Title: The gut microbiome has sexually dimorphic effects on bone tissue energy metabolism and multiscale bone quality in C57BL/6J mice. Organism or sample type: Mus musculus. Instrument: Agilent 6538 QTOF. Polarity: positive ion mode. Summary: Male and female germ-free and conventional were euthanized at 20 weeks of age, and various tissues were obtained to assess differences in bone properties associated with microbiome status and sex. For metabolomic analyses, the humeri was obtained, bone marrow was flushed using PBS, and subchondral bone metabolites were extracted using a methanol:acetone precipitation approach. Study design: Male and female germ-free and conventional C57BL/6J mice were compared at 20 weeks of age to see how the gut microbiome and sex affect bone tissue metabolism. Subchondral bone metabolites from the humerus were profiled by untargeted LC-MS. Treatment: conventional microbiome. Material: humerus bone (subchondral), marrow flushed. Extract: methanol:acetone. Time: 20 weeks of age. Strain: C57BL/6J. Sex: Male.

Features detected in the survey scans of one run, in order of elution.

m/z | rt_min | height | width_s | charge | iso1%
124.260 | 11.10 | 8.2e2 | 14 | - | -
229.080 | 11.13 | 4.7e3 | 11 | - | -
127.028 | 11.13 | 2.3e3 | 29 | - | -
125.014 | 11.13 | 2.1e3 | 11 | - | -
200.852 | 11.13 | 1.5e3 | 42 | - | -
110.974 | 11.15 | 1.7e3 | 26 | - | -
121.086 | 11.15 | 1.5e3 | 22 | - | -
226.152 | 11.15 | 1.3e3 | 15 | - | -
198.121 | 11.15 | 1.3e3 | 15 | - | -
230.092 | 11.17 | 2.0e3 | 33 | - | -
288.918 | 11.17 | 1.8e3 | 82 | - | -
220.932 | 11.17 | 1.3e3 | 14 | - | -
243.936 | 11.19 | 1.4e3 | 14 | - | -
241.877 | 11.22 | 1.9e3 | 82 | - | -
217.103 | 11.24 | 3.6e3 | 50 | - | -
126.961 | 11.24 | 2.7e3 | 69 | - | -
124.152 | 11.24 | 2.5e3 | 127 | - | -
130.155 | 11.26 | 1.4e3 | 84 | - | -
158.972 | 11.26 | 9.4e2 | 18 | - | -
184.883 | 11.28 | 4.4e3 | 196 | - | -
132.099 | 11.31 | 1.6e3 | 53 | - | -
172.856 | 11.31 | 1.5e3 | 7 | - | -
148.105 | 11.31 | 1.2e3 | 19 | - | -
324.886 | 11.31 | 1.2e3 | 15 | - | -
240.839 | 11.31 | 8.3e2 | 25 | - | -
137.102 | 11.33 | 3.5e3 | 19 | - | -
220.875 | 11.33 | 1.5e3 | 16 | - | -
114.088 | 11.35 | 1.5e3 | 8 | - | -
128.948 | 11.35 | 1.5e3 | 8 | - | -
112.987 | 11.35 | 1.0e3 | 12 | - | -
137.041 | 11.35 | 9.2e2 | 8 | - | -
132.899 | 11.35 | 8.9e2 | 8 | - | -
126.124 | 11.38 | 1.6e3 | 37 | - | -
110.956 | 11.38 | 1.4e3 | 15 | - | -
124.253 | 11.38 | 8.9e2 | 7 | - | -
140.915 | 11.40 | 1.1e3 | 5 | - | -
125.960 | 11.40 | 1.1e3 | 7 | - | -
289.119 | 11.40 | 9.6e2 | 8 | - | -
158.946 | 11.42 | 1.2e3 | 10 | - | -
124.175 | 11.42 | 9.0e2 | 11 | - | -
161.977 | 11.44 | 1.9e3 | 68 | - | -
112.046 | 11.44 | 1.6e3 | 45 | - | -
197.910 | 11.44 | 1.4e3 | 53 | - | -
267.119 | 11.44 | 8.6e2 | 12 | - | -
156.887 | 11.47 | 7.6e3 | 422 | - | -
161.101 | 11.51 | 1.7e3 | 25 | - | -
175.915 | 11.51 | 1.5e3 | 11 | - | -
250.174 | 11.51 | 8.7e2 | 16 | - | -
111.943 | 11.53 | 2.3e3 | 27 | - | -
301.134 | 11.53 | 1.4e3 | 25 | - | -
305.148 | 11.56 | 2.0e3 | 15 | - | -
297.164 | 11.56 | 8.8e2 | 19 | - | -
120.968 | 11.58 | 2.6e3 | 11 | - | -
102.123 | 11.58 | 1.8e3 | 12 | - | -
100.939 | 11.58 | 1.2e3 | 18 | - | -
413.254 | 11.58 | 1.1e3 | 14 | - | -
259.108 | 11.58 | 7.7e2 | 19 | - | -
217.097 | 11.60 | 3.6e3 | 34 | - | -
132.899 | 11.60 | 1.5e3 | 8 | - | -
226.152 | 11.60 | 1.2e3 | 7 | - | -
283.014 | 11.60 | 9.2e2 | 11 | - | -
285.276 | 11.63 | 1.9e3 | 11 | - | -
295.188 | 11.63 | 1.4e3 | 7 | - | -
143.995 | 11.65 | 3.1e3 | 76 | - | -
236.851 | 11.65 | 1.2e3 | 20 | - | -
241.125 | 11.65 | 8.7e2 | 10 | - | -
214.838 | 11.67 | 1.1e3 | 16 | - | -
220.875 | 11.69 | 1.3e3 | 14 | - | -
1521.952 | 11.69 | 1.0e3 | 56 | - | -
323.221 | 11.69 | 7.3e2 | 15 | - | -
217.103 | 11.72 | 3.5e3 | 10 | - | -
120.964 | 11.74 | 3.0e3 | 22 | - | -
100.928 | 11.74 | 2.3e3 | 46 | - | -
158.959 | 11.74 | 1.9e3 | 45 | - | -
437.190 | 11.74 | 8.5e2 | 19 | - | -
204.884 | 11.76 | 2.0e3 | 104 | - | -
116.947 | 11.76 | 9.9e2 | 34 | - | -
184.070 | 11.78 | 1.2e3 | 7 | - | -
245.095 | 11.78 | 1.1e3 | 8 | - | -
137.041 | 11.78 | 1.1e3 | 14 | - | -
172.861 | 11.78 | 9.3e2 | 10 | - | -
157.886 | 11.78 | 9.2e2 | 10 | - | -
132.075 | 11.81 | 2.1e3 | 46 | - | -
102.127 | 11.81 | 1.7e3 | 19 | - | -
123.154 | 11.83 | 1.1e3 | 40 | - | -
148.093 | 11.83 | 9.3e2 | 12 | - | -
160.176 | 11.85 | 1.0e3 | 11 | - | -
126.957 | 11.87 | 1.8e3 | 11 | - | -
175.915 | 11.87 | 1.4e3 | 20 | - | -
285.271 | 11.90 | 2.1e3 | 20 | - | -
166.128 | 11.90 | 1.9e3 | 19 | - | -
172.089 | 11.90 | 1.0e3 | 20 | - | -
220.875 | 11.90 | 9.3e2 | 8 | - | -
193.972 | 11.92 | 1.0e3 | 8 | - | -
110.056 | 11.92 | 9.6e2 | 8 | - | -
220.932 | 11.94 | 1.1e3 | 20 | - | -
301.134 | 11.97 | 1.5e3 | 46 | - | -
197.886 | 11.97 | 8.6e2 | 14 | - | -
241.877 | 11.99 | 1.5e3 | 31 | - | -
134.891 | 12.01 | 1.3e3 | 14 | - | -
222.895 | 12.01 | 9.7e2 | 16 | - | -
116.928 | 12.03 | 1.1e3 | 49 | - | -
184.070 | 12.03 | 1.1e3 | 11 | - | -
126.965 | 12.06 | 2.2e3 | 14 | - | -
100.074 | 12.06 | 1.2e3 | 16 | - | -
121.086 | 12.08 | 1.9e3 | 112 | - | -
285.276 | 12.08 | 1.5e3 | 11 | - | -
112.109 | 12.08 | 1.3e3 | 22 | - | -
148.110 | 12.10 | 1.7e3 | 102 | - | -
353.263 | 12.10 | 1.5e3 | 98 | - | -
120.964 | 12.12 | 2.6e3 | 16 | - | -
245.095 | 12.12 | 1.4e3 | 10 | - | -
128.948 | 12.12 | 1.2e3 | 38 | - | -
124.148 | 12.15 | 2.1e3 | 14 | - | -
213.886 | 12.15 | 1.8e3 | 56 | - | -
1559.908 | 12.15 | 1.3e3 | 312 | - | -
193.923 | 12.15 | 1.0e3 | 16 | - | -
116.102 | 12.17 | 1.5e3 | 14 | - | -
152.901 | 12.17 | 1.5e3 | 16 | - | -
110.956 | 12.17 | 1.2e3 | 18 | - | -
220.875 | 12.17 | 1.1e3 | 11 | - | -
175.118 | 12.17 | 1.1e3 | 5 | - | -
102.127 | 12.19 | 1.9e3 | 8 | - | -
132.099 | 12.19 | 1.5e3 | 38 | - | -
160.176 | 12.19 | 1.3e3 | 20 | - | -
324.886 | 12.19 | 1.1e3 | 10 | - | -
215.119 | 12.22 | 1.0e3 | 22 | - | -
262.918 | 12.24 | 1.4e3 | 38 | - | -
172.856 | 12.24 | 1.1e3 | 7 | - | -
139.104 | 12.26 | 1.1e3 | 16 | - | -
200.852 | 12.28 | 1.1e3 | 46 | - | -
256.902 | 12.31 | 1.4e3 | 15 | - | -
161.101 | 12.31 | 1.0e3 | 11 | - | -
137.958 | 12.35 | 2.8e3 | 10 | - | -
141.957 | 12.35 | 1.9e3 | 12 | - | -
240.839 | 12.35 | 1.3e3 | 22 | - | -
120.968 | 12.37 | 2.9e3 | 26 | - | -
297.158 | 12.37 | 1.0e3 | 15 | - | -
239.234 | 12.37 | 9.8e2 | 10 | - | -
213.886 | 12.40 | 1.8e3 | 10 | - | -
214.838 | 12.40 | 1.5e3 | 5 | - | -
166.133 | 12.42 | 1.5e3 | 30 | - | -
295.188 | 12.42 | 1.3e3 | 72 | - | -
126.089 | 12.42 | 1.0e3 | 11 | - | -
1243.954 | 12.42 | 7.4e2 | 29 | - | -
124.229 | 12.42 | 6.0e2 | 10 | - | -
128.948 | 12.44 | 1.1e3 | 11 | - | -
217.097 | 12.47 | 3.0e3 | 29 | - | -
126.997 | 12.47 | 1.7e3 | 119 | - | -
157.886 | 12.47 | 1.2e3 | 10 | - | -
125.960 | 12.47 | 9.0e2 | 11 | - | -
1521.949 | 12.47 | 7.4e2 | 7 | - | -
244.915 | 12.49 | 1.0e3 | 19 | - | -
106.062 | 12.49 | 9.5e2 | 19 | - | -
288.918 | 12.51 | 1.6e3 | 18 | - | -
162.123 | 12.51 | 1.4e3 | 33 | - | -
220.932 | 12.51 | 1.2e3 | 16 | - | -
114.088 | 12.51 | 1.2e3 | 10 | - | -
140.915 | 12.51 | 1.2e3 | 23 | - | -
139.117 | 12.51 | 1.0e3 | 22 | - | -
425.203 | 12.51 | 7.8e2 | 11 | - | -
111.940 | 12.53 | 2.2e3 | 61 | - | -
137.106 | 12.58 | 3.6e3 | 71 | - | -
137.962 | 12.58 | 2.9e3 | 25 | - | -
213.886 | 12.60 | 1.2e3 | 19 | - | -
305.148 | 12.60 | 1.1e3 | 10 | - | -
143.995 | 12.62 | 2.6e3 | 25 | - | -
126.961 | 12.65 | 1.9e3 | 15 | - | -
100.932 | 12.65 | 1.7e3 | 11 | - | -
267.113 | 12.65 | 1.1e3 | 11 | - | -
152.055 | 12.65 | 9.7e2 | 11 | - | -
123.154 | 12.65 | 9.2e2 | 29 | - | -
164.925 | 12.67 | 1.9e3 | 114 | - | -
105.940 | 12.67 | 1.6e3 | 14 | - | -
285.276 | 12.67 | 1.6e3 | 15 | - | -
215.119 | 12.67 | 1.0e3 | 34 | - | -
174.874 | 12.67 | 1.0e3 | 7 | - | -
148.093 | 12.67 | 8.6e2 | 12 | - | -
262.918 | 12.69 | 1.5e3 | 133 | - | -
285.271 | 12.69 | 1.4e3 | 14 | - | -
175.915 | 12.69 | 1.1e3 | 10 | - | -
130.982 | 12.71 | 1.2e3 | 8 | - | -
245.095 | 12.71 | 1.2e3 | 11 | - | -
226.152 | 12.71 | 1.2e3 | 14 | - | -
116.102 | 12.71 | 1.0e3 | 14 | - | -
102.053 | 12.74 | 9.5e2 | 12 | - | -
102.123 | 12.76 | 1.6e3 | 26 | - | -
112.046 | 12.76 | 1.2e3 | 20 | - | -
129.134 | 12.78 | 1.1e3 | 12 | - | -
124.012 | 12.78 | 9.7e2 | 11 | - | -
381.291 | 12.78 | 8.6e2 | 16 | - | -
139.104 | 12.83 | 1.3e3 | 20 | - | -
112.109 | 12.83 | 1.1e3 | 18 | - | -
1243.964 | 12.83 | 8.9e2 | 19 | - | -
126.957 | 12.85 | 1.8e3 | 16 | - | -
160.176 | 12.85 | 1.5e3 | 38 | - | -
110.974 | 12.87 | 1.5e3 | 12 | - | -
113.939 | 12.90 | 1.5e3 | 8 | - | -
157.886 | 12.92 | 1.4e3 | 14 | - | -
126.961 | 12.94 | 1.8e3 | 11 | - | -
205.905 | 12.99 | 1.8e3 | 151 | - | -
181.981 | 12.99 | 1.3e3 | 29 | - | -
1521.954 | 12.99 | 1.0e3 | 42 | - | -
141.953 | 13.01 | 2.2e3 | 15 | - | -
288.918 | 13.01 | 1.5e3 | 46 | - | -
197.910 | 13.01 | 1.4e3 | 25 | - | -
109.073 | 13.01 | 1.3e3 | 29 | - | -
110.956 | 13.01 | 8.9e2 | 10 | - | -
120.968 | 13.03 | 2.2e3 | 8 | - | -
105.940 | 13.03 | 1.6e3 | 19 | - | -
301.134 | 13.03 | 1.4e3 | 29 | - | -
353.263 | 13.06 | 2.1e3 | 67 | - | -
132.075 | 13.06 | 1.7e3 | 27 | - | -
166.128 | 13.08 | 1.6e3 | 64 | - | -
118.907 | 13.10 | 1.5e3 | 19 | - | -
128.956 | 13.10 | 1.4e3 | 22 | - | -
230.884 | 13.15 | 1.8e3 | 69 | - | -
130.155 | 13.15 | 1.3e3 | 26 | - | -
137.102 | 13.17 | 2.5e3 | 18 | - | -
126.961 | 13.17 | 1.7e3 | 22 | - | -
239.234 | 13.17 | 1.0e3 | 15 | - | -
217.097 | 13.19 | 3.0e3 | 20 | - | -
162.123 | 13.19 | 1.4e3 | 31 | - | -
102.127 | 13.19 | 1.3e3 | 7 | - | -
128.948 | 13.21 | 1.5e3 | 33 | - | -
124.163 | 13.21 | 7.5e2 | 8 | - | -
137.962 | 13.24 | 2.8e3 | 26 | - | -
120.964 | 13.24 | 2.6e3 | 18 | - | -
141.953 | 13.26 | 2.3e3 | 91 | - | -
124.148 | 13.26 | 1.8e3 | 11 | - | -
243.936 | 13.28 | 1.6e3 | 113 | - | -
212.140 | 13.28 | 1.4e3 | 48 | - | -
110.056 | 13.28 | 9.9e2 | 7 | - | -
111.940 | 13.33 | 2.1e3 | 19 | - | -
132.099 | 13.33 | 1.5e3 | 93 | - | -
124.152 | 13.35 | 1.7e3 | 50 | - | -
105.940 | 13.35 | 1.6e3 | 12 | - | -
102.053 | 13.37 | 1.4e3 | 20 | - | -
301.134 | 13.40 | 1.7e3 | 38 | - | -
285.271 | 13.42 | 1.7e3 | 11 | - | -
137.106 | 13.44 | 3.3e3 | 16 | - | -
198.909 | 13.44 | 1.1e3 | 18 | - | -
201.883 | 13.44 | 1.1e3 | 10 | - | -
294.896 | 13.44 | 1.1e3 | 8 | - | -
1259.932 | 13.46 | 1.4e3 | 242 | - | -
113.935 | 13.46 | 1.4e3 | 29 | - | -
158.972 | 13.46 | 1.4e3 | 22 | - | -
204.884 | 13.46 | 1.2e3 | 11 | - | -
1521.958 | 13.46 | 1.0e3 | 14 | - | -
157.886 | 13.46 | 9.9e2 | 12 | - | -
125.960 | 13.46 | 9.0e2 | 16 | - | -
137.102 | 13.55 | 2.7e3 | 7 | - | -
120.964 | 13.55 | 2.3e3 | 71 | - | -
105.940 | 13.55 | 1.5e3 | 11 | - | -
126.062 | 13.55 | 1.1e3 | 29 | - | -
112.046 | 13.55 | 1.1e3 | 12 | - | -
381.291 | 13.55 | 9.7e2 | 37 | - | -
130.155 | 13.58 | 1.4e3 | 14 | - | -
102.937 | 13.58 | 1.0e3 | 23 | - | -
295.188 | 13.58 | 9.2e2 | 8 | - | -
137.962 | 13.60 | 2.6e3 | 20 | - | -
305.148 | 13.60 | 1.7e3 | 44 | - | -
114.088 | 13.60 | 1.4e3 | 29 | - | -
128.948 | 13.60 | 1.3e3 | 25 | - | -
123.007 | 13.60 | 1.1e3 | 18 | - | -
111.943 | 13.62 | 1.7e3 | 8 | - | -
241.877 | 13.62 | 9.3e2 | 20 | - | -
285.271 | 13.65 | 1.7e3 | 14 | - | -
193.159 | 13.67 | 1.1e3 | 14 | - | -
217.097 | 13.69 | 3.6e3 | 15 | - | -
201.883 | 13.69 | 1.3e3 | 26 | - | -
132.063 | 13.69 | 1.2e3 | 64 | - | -
121.086 | 13.69 | 8.5e2 | 8 | - | -
162.123 | 13.71 | 1.6e3 | 40 | - | -
220.927 | 13.71 | 1.3e3 | 14 | - | -
114.955 | 13.74 | 2.1e3 | 30 | - | -
198.125 | 13.74 | 9.0e2 | 11 | - | -
123.154 | 13.74 | 7.5e2 | 10 | - | -
111.940 | 13.76 | 1.6e3 | 12 | - | -
116.928 | 13.76 | 1.4e3 | 112 | - | -
204.884 | 13.76 | 1.2e3 | 10 | - | -
193.991 | 13.78 | 1.2e3 | 15 | - | -
425.210 | 13.78 | 1.1e3 | 20 | - | -
158.959 | 13.80 | 1.7e3 | 113 | - | -
132.899 | 13.80 | 1.4e3 | 30 | - | -
288.918 | 13.80 | 1.3e3 | 15 | - | -
218.915 | 13.80 | 1.1e3 | 10 | - | -
139.002 | 13.80 | 1.0e3 | 18 | - | -
143.995 | 13.83 | 2.2e3 | 52 | - | -
226.901 | 13.83 | 1.3e3 | 19 | - | -
110.974 | 13.85 | 1.2e3 | 14 | - | -
100.939 | 13.90 | 1.2e3 | 42 | - | -
305.154 | 13.92 | 1.6e3 | 18 | - | -
220.932 | 13.92 | 1.4e3 | 49 | - | -
104.104 | 13.92 | 1.4e3 | 30 | - | -
130.155 | 13.92 | 1.2e3 | 25 | - | -
102.053 | 13.92 | 9.8e2 | 7 | - | -
137.106 | 13.94 | 3.2e3 | 69 | - | -
285.271 | 13.94 | 2.6e3 | 10 | - | -
160.176 | 13.94 | 1.1e3 | 15 | - | -
123.007 | 13.94 | 1.0e3 | 8 | - | -
110.056 | 13.96 | 1.5e3 | 14 | - | -
305.148 | 13.96 | 1.4e3 | 10 | - | -
106.062 | 13.96 | 1.3e3 | 61 | - | -
130.982 | 13.96 | 1.1e3 | 16 | - | -
166.128 | 13.99 | 1.2e3 | 23 | - | -
1521.948 | 13.99 | 1.2e3 | 37 | - | -
217.097 | 14.01 | 3.6e3 | 11 | - | -
245.095 | 14.03 | 1.0e3 | 27 | - | -
267.113 | 14.03 | 8.2e2 | 19 | - | -
114.088 | 14.05 | 1.5e3 | 31 | - | -
114.914 | 14.08 | 2.3e3 | 38 | - | -
285.276 | 14.10 | 1.5e3 | 8 | - | -
158.972 | 14.10 | 1.3e3 | 20 | - | -
240.953 | 14.10 | 1.1e3 | 8 | - | -
130.998 | 14.12 | 1.8e3 | 68 | - | -
102.123 | 14.12 | 1.1e3 | 10 | - | -
324.886 | 14.12 | 1.1e3 | 12 | - | -
256.902 | 14.17 | 1.2e3 | 18 | - | -
297.164 | 14.17 | 9.8e2 | 45 | - | -
381.291 | 14.17 | 9.1e2 | 8 | - | -
109.987 | 14.17 | 8.5e2 | 20 | - | -
217.103 | 14.19 | 3.3e3 | 8 | - | -
126.997 | 14.19 | 1.7e3 | 65 | - | -
425.210 | 14.19 | 1.2e3 | 8 | - | -
305.148 | 14.21 | 1.4e3 | 8 | - | -
105.068 | 14.21 | 1.1e3 | 10 | - | -
285.271 | 14.24 | 1.7e3 | 10 | - | -
126.062 | 14.24 | 1.3e3 | 12 | - | -
116.973 | 14.24 | 1.2e3 | 11 | - | -
121.086 | 14.24 | 1.1e3 | 16 | - | -
110.956 | 14.24 | 8.6e2 | 18 | - | -
174.143 | 14.26 | 4.0e3 | 558 | - | -
142.945 | 14.26 | 1.0e3 | 7 | - | -
114.951 | 14.28 | 1.6e3 | 29 | - | -
226.901 | 14.28 | 1.4e3 | 15 | - | -
123.007 | 14.28 | 8.8e2 | 12 | - | -
175.118 | 14.28 | 8.8e2 | 29 | - | -
138.101 | 14.30 | 7.0e3 | 20 | - | -
161.981 | 14.30 | 1.2e3 | 12 | - | -
149.042 | 14.30 | 1.0e3 | 15 | - | -
105.940 | 14.33 | 1.6e3 | 33 | - | -
250.174 | 14.33 | 1.1e3 | 23 | - | -
160.176 | 14.35 | 1.5e3 | 14 | - | -
148.110 | 14.35 | 1.3e3 | 41 | - | -
111.940 | 14.37 | 1.9e3 | 12 | - | -
102.951 | 14.37 | 1.6e3 | 27 | - | -
124.152 | 14.37 | 1.4e3 | 42 | - | -
110.970 | 14.37 | 9.2e2 | 8 | - | -
100.939 | 14.39 | 1.1e3 | 10 | - | -
289.119 | 14.39 | 9.0e2 | 25 | - | -
212.140 | 14.42 | 1.7e3 | 35 | - | -
381.291 | 14.42 | 1.1e3 | 37 | - | -
162.916 | 14.44 | 1.6e3 | 64 | - | -
120.968 | 14.46 | 2.6e3 | 14 | - | -
141.957 | 14.46 | 2.1e3 | 22 | - | -
110.005 | 14.46 | 1.9e3 | 94 | - | -
111.943 | 14.46 | 1.6e3 | 22 | - | -
256.902 | 14.46 | 1.0e3 | 12 | - | -
109.987 | 14.46 | 9.1e2 | 49 | - | -
217.097 | 14.53 | 3.8e3 | 26 | - | -
110.941 | 14.53 | 1.9e3 | 114 | - | -
102.127 | 14.53 | 1.2e3 | 15 | - | -
130.155 | 14.53 | 1.2e3 | 12 | - | -
301.140 | 14.55 | 1.4e3 | 11 | - | -
295.188 | 14.55 | 1.2e3 | 33 | - | -
239.234 | 14.55 | 1.0e3 | 10 | - | -
148.105 | 14.55 | 9.6e2 | 7 | - | -
305.239 | 14.55 | 6.7e2 | 23 | - | -
301.134 | 14.58 | 1.7e3 | 40 | - | -
116.973 | 14.58 | 1.2e3 | 15 | - | -
112.109 | 14.58 | 9.1e2 | 8 | - | -
244.915 | 14.60 | 2.6e3 | 74 | - | -
126.124 | 14.62 | 2.1e3 | 26 | - | -
161.977 | 14.62 | 1.2e3 | 23 | - | -
1521.951 | 14.62 | 9.6e2 | 45 | - | -
353.263 | 14.64 | 2.0e3 | 27 | - | -
305.154 | 14.64 | 1.7e3 | 25 | - | -
243.936 | 14.64 | 1.1e3 | 46 | - | -
226.901 | 14.67 | 1.3e3 | 11 | - | -
123.007 | 14.67 | 9.7e2 | 16 | - | -
300.910 | 14.69 | 1.0e3 | 10 | - | -
218.915 | 14.71 | 1.1e3 | 15 | - | -
138.101 | 14.74 | 6.3e3 | 30 | 1 | 17
148.110 | 14.74 | 1.3e3 | 11 | - | -
142.945 | 14.74 | 1.2e3 | 15 | - | -
369.345 | 14.74 | 8.6e2 | 14 | - | -
164.992 | 14.74 | 8.0e2 | 10 | - | -
305.148 | 14.76 | 1.4e3 | 12 | - | -
104.104 | 14.76 | 1.3e3 | 42 | - | -
276.886 | 14.76 | 9.2e2 | 10 | - | -
105.940 | 14.78 | 1.6e3 | 8 | - | -
126.965 | 14.78 | 1.4e3 | 18 | - | -
120.968 | 14.80 | 2.4e3 | 34 | - | -
133.924 | 14.80 | 1.6e3 | 40 | - | -
109.073 | 14.83 | 1.5e3 | 23 | - | -
285.276 | 14.83 | 1.5e3 | 25 | - | -
166.128 | 14.83 | 1.1e3 | 7 | - | -
137.962 | 14.85 | 2.3e3 | 86 | - | -
132.099 | 14.85 | 1.4e3 | 34 | - | -
